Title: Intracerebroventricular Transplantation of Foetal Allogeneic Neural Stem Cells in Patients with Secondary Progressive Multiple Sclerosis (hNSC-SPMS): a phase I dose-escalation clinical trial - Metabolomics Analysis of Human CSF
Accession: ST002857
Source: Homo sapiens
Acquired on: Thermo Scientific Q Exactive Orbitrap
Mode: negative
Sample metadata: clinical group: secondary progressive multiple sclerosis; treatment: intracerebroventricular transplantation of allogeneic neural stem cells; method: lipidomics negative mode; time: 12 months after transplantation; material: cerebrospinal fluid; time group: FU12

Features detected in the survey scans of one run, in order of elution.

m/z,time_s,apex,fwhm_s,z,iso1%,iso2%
242.176,154,8.6e4,9,-,-,-
579.180,154,8.5e4,9,-,-,-
236.992,154,8.4e4,17,-,-,-
909.188,155,1.0e5,8,-,-,-
582.050,155,1.0e5,6,-,-,-
202.987,155,8.4e4,9,-,-,-
526.110,155,7.9e4,8,-,-,-
171.102,155,5.7e4,12,-,-,-
146.965,155,8.8e4,14,-,-,-
224.671,155,8.5e4,11,-,-,-
164.818,155,7.0e4,7,-,-,-
167.043,156,1.1e5,6,-,-,-
461.388,156,8.6e4,6,-,-,-
436.206,157,8.7e4,9,-,-,-
242.038,157,7.9e4,22,-,-,-
157.097,157,7.6e4,8,-,-,-
417.323,158,1.0e5,10,-,-,-
660.027,158,6.8e4,4,-,-,-
148.076,159,5.5e4,15,-,-,-
211.108,159,4.1e4,6,-,-,-
163.087,159,5.1e4,8,-,-,-
325.184,159,4.8e4,5,-,-,-
208.976,159,4.7e4,2,-,-,-
149.071,159,3.8e4,8,-,-,-
165.066,159,3.7e4,5,-,-,-
137.026,160,3.8e4,7,-,-,-
433.029,160,1.2e5,10,-,-,-
1002.218,160,1.0e5,3,-,-,-
230.140,160,8.6e4,20,-,-,-
153.102,160,4.5e4,8,-,-,-
598.080,161,1.2e5,17,-,-,-
699.076,161,1.1e5,5,-,-,-
359.012,161,9.2e4,12,-,-,-
530.138,161,8.5e4,11,-,-,-
305.964,161,8.4e4,7,-,-,-
390.313,161,6.6e4,6,-,-,-
615.075,161,6.0e4,5,-,-,-
228.160,161,6.0e4,5,-,-,-
225.376,161,6.0e4,13,-,-,-
178.098,161,4.3e4,5,-,-,-
999.257,162,1.1e5,8,-,-,-
655.422,162,9.7e4,6,-,-,-
333.138,162,8.6e4,10,-,-,-
185.154,162,7.1e4,82,-,-,-
585.099,162,6.8e4,3,-,-,-
169.097,162,4.5e4,6,-,-,-
274.972,163,8.4e4,13,-,-,-
223.119,164,1.1e5,14,-,-,-
677.127,164,1.0e5,4,-,-,-
697.166,164,7.8e4,4,-,-,-
283.029,164,6.8e4,7,-,-,-
371.121,164,1.1e5,10,-,-,-
321.063,164,1.1e5,6,-,-,-
575.107,164,9.8e4,7,-,-,-
430.017,164,9.0e4,6,-,-,-
224.672,164,9.0e4,6,-,-,-
313.656,164,7.0e4,13,-,-,-
173.024,164,5.9e4,10,-,-,-
306.961,164,5.5e4,4,-,-,-
143.045,164,5.4e4,16,-,-,-
159.947,164,4.6e4,9,-,-,-
179.904,165,8.9e4,16,-,-,-
297.581,165,5.7e4,8,-,-,-
477.249,166,8.8e4,12,-,-,-
538.132,166,6.4e4,13,-,-,-
171.138,166,6.4e4,14,-,-,-
1061.182,167,1.1e5,3,1,76,-
603.060,168,1.0e5,8,-,-,-
733.066,168,1.0e5,7,-,-,-
154.086,168,9.8e4,9,-,-,-
418.960,168,7.1e4,9,-,-,-
998.259,168,1.1e5,9,-,-,-
759.042,168,1.1e5,8,-,-,-
181.097,168,6.2e4,16,-,-,-
168.040,168,5.4e4,9,-,-,-
178.098,168,4.5e4,5,-,-,-
157.097,169,6.1e4,4,-,-,-
390.313,170,1.0e5,4,-,-,-
242.176,170,8.8e4,12,-,-,-
179.056,170,1.1e5,9,-,-,-
228.160,170,6.9e4,4,-,-,-
579.180,171,1.1e5,8,-,-,-
598.101,172,1.1e5,3,-,-,-
149.071,172,5.3e4,4,-,-,-
462.396,173,1.2e5,5,-,-,-
526.111,173,1.1e5,8,-,-,-
525.112,173,1.1e5,12,-,-,-
208.976,173,8.0e4,6,-,-,-
226.029,174,1.2e5,8,-,-,-
1072.278,174,1.0e5,4,-,-,-
530.137,176,8.9e4,9,-,-,-
164.818,176,5.7e4,10,-,-,-
673.149,176,1.1e5,10,-,-,-
659.027,177,9.6e4,5,-,-,-
299.081,177,9.1e4,8,-,-,-
579.179,177,7.8e4,2,-,-,-
358.014,177,6.3e4,5,-,-,-
538.132,177,5.9e4,2,-,-,-
698.165,177,5.8e4,8,-,-,-
735.065,177,5.1e4,7,-,-,-
1058.230,177,5.1e4,4,-,-,-
661.024,177,5.1e4,4,-,-,-
580.071,177,5.0e4,15,-,-,-
211.063,177,4.5e4,9,-,-,-
297.581,177,3.5e4,5,-,-,-
222.935,177,2.9e4,3,-,-,-
222.679,178,1.1e5,9,-,-,-
477.130,178,1.1e5,4,-,-,-
149.198,178,5.4e4,7,-,-,-
313.657,178,5.3e4,5,-,-,-
657.068,178,4.6e4,9,-,-,-
238.672,178,3.3e4,6,-,-,-
139.086,178,2.6e4,5,-,-,-
339.327,179,9.6e4,6,-,-,-
613.076,179,7.2e4,4,-,-,-
283.762,179,7.0e4,4,-,-,-
226.144,179,4.7e4,9,-,-,-
282.764,179,4.5e4,4,-,-,-
201.935,179,4.3e4,4,-,-,-
222.684,179,6.7e4,8,-,-,-
425.277,179,6.0e4,4,-,-,-
822.166,179,5.9e4,3,-,-,-
143.045,179,4.8e4,43,-,-,-
641.107,180,6.4e4,9,1,59,-
239.445,180,4.1e4,7,-,-,-
467.286,180,3.6e4,7,-,-,-
571.112,180,1.2e5,6,1,48,51
710.165,180,4.3e4,7,-,-,-
281.107,180,2.6e4,3,-,-,-
152.071,180,2.1e4,6,-,-,-
524.331,181,8.6e4,4,-,-,-
165.261,181,8.5e4,8,-,-,-
1147.276,181,8.2e4,3,1,103,90
703.144,181,7.2e4,4,1,42,-
897.403,181,4.7e4,3,-,-,-
725.125,181,4.7e4,8,-,-,-
222.125,181,3.4e4,38,-,-,-
682.150,181,3.0e4,6,-,-,-
179.082,181,2.5e4,35,-,-,-
539.093,182,1.0e5,5,1,34,29
771.116,182,1.0e5,7,1,67,55
274.972,182,1.0e5,6,-,-,-
389.059,182,9.8e4,4,-,-,-
232.924,182,9.1e4,5,-,-,-
479.072,182,7.1e4,5,-,-,-
414.998,182,7.1e4,7,-,-,-
520.852,182,6.7e4,4,-,-,-
305.964,182,6.3e4,7,-,-,-
164.821,182,5.0e4,7,-,-,-
693.124,182,4.2e4,5,-,-,-
681.150,182,4.0e4,5,-,-,-
659.138,182,4.0e4,6,-,-,-
148.820,182,3.3e4,6,-,-,-
694.125,182,3.3e4,3,-,-,-
238.677,182,2.6e4,6,-,-,-
167.044,182,8.3e4,7,-,-,-
699.149,182,4.8e4,7,1,62,-
306.961,182,4.4e4,7,-,-,-
718.107,182,4.2e4,6,-,-,-
563.131,182,3.8e4,5,-,-,-
438.822,182,2.9e4,13,-,-,-
152.005,182,2.4e4,3,-,-,-
403.092,183,1.2e5,9,1,39,22
397.332,183,5.6e4,8,-,-,-
656.069,183,4.5e4,9,-,-,-
317.019,183,4.5e4,4,-,-,-
389.095,183,4.5e4,4,-,-,-
1207.252,183,4.4e4,8,1,84,89
885.113,183,4.3e4,5,-,-,-
207.113,183,4.2e4,43,-,-,-
283.086,183,4.0e4,8,-,-,-
297.280,183,3.2e4,10,-,-,-
567.089,183,2.6e4,3,-,-,-
507.030,183,2.5e4,4,-,-,-
737.094,184,9.9e4,5,1,48,-
755.132,184,9.8e4,5,1,61,41
193.098,184,2.7e4,37,-,-,-
631.079,184,2.6e4,4,-,-,-
236.140,184,2.4e4,35,-,-,-
831.083,184,8.7e4,7,-,-,-
390.313,184,8.6e4,17,-,-,-
1344.207,184,5.6e4,2,1,111,-
717.105,184,5.5e4,8,-,-,-
833.083,184,5.5e4,8,-,-,-
753.103,184,4.5e4,7,1,70,61
600.061,184,3.0e4,4,-,-,-
726.127,184,2.7e4,5,-,-,-
224.140,184,2.4e4,30,-,-,-
192.114,184,2.2e4,36,-,-,-
684.174,185,1.1e5,7,1,67,-
688.114,185,3.2e4,7,-,-,-
257.240,185,2.1e4,29,-,-,-
161.045,185,2.1e4,42,-,-,-
262.156,185,1.8e4,28,-,-,-
204.114,185,1.8e4,35,-,-,-
832.083,186,5.8e4,9,-,-,-
221.129,186,3.1e4,11,-,-,-
242.061,186,2.0e4,11,-,-,-
449.061,186,3.5e4,4,-,-,-
411.348,186,3.5e4,10,-,-,-
